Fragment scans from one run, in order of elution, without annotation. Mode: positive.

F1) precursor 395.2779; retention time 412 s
BIG PEAKS: 395.279 | MID-SIZE PEAKS: 327.188 | SMALL PEAKS: 309.173 328.188

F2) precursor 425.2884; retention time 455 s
BIG PEAKS: 425.289 | MID-SIZE PEAKS: 339.220 355.217 356.221 357.231 | SMALL PEAKS: 221.031 321.213 337.200 373.227 423.318

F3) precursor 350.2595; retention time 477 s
BIG PEAKS: 313.206 331.216 | MID-SIZE PEAKS: 112.030 131.003 149.013 167.022 223.049 295.197 332.219 | SMALL PEAKS: 314.211

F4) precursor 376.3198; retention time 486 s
BIG PEAKS: 376.319 | MID-SIZE PEAKS: 335.169 337.206 | SMALL PEAKS: 319.200 333.154

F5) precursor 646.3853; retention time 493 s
BIG PEAKS: 217.123 261.149 325.217 | MID-SIZE PEAKS: 161.060 175.112 218.126 262.153 326.221 | SMALL PEAKS: 177.093 367.229

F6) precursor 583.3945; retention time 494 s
BIG PEAKS: 583.395 | MID-SIZE PEAKS: 558.022 | SMALL PEAKS: 325.222 389.249 447.295 448.287

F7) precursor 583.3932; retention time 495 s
BIG PEAKS: 583.394 | MID-SIZE PEAKS: 558.016 581.381 | SMALL PEAKS: 117.092 331.208

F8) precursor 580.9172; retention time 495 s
BIG PEAKS: 117.091 447.288

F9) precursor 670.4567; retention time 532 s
BIG PEAKS: 670.457 | SMALL PEAKS: 311.292 505.332

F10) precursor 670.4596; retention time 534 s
BIG PEAKS: 670.455 | SMALL PEAKS: 145.050 283.265 311.299 447.301 505.335 668.624

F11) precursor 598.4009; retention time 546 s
BIG PEAKS: 598.400 | MID-SIZE PEAKS: 595.399

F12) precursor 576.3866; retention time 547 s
BIG PEAKS: 576.386 | SMALL PEAKS: 537.311 573.448

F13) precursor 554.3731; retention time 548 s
BIG PEAKS: 551.633 554.373 | MID-SIZE PEAKS: 552.643 | SMALL PEAKS: 550.626 551.325 552.331

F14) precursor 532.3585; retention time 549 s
BIG PEAKS: 532.359 | SMALL PEAKS: 133.087 318.793 529.407 530.376 530.437

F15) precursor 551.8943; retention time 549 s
BIG PEAKS: 169.986

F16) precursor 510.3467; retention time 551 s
BIG PEAKS: 510.347 | SMALL PEAKS: 508.400

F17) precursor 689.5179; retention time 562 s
BIG PEAKS: 689.517 | SMALL PEAKS: 284.817

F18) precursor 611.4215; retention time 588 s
BIG PEAKS: 611.424

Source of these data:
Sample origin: Mus musculus
Instrument: impact
Method: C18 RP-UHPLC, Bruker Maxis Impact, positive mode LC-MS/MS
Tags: GNPS, Metabolomics, mus musculus
MassIVE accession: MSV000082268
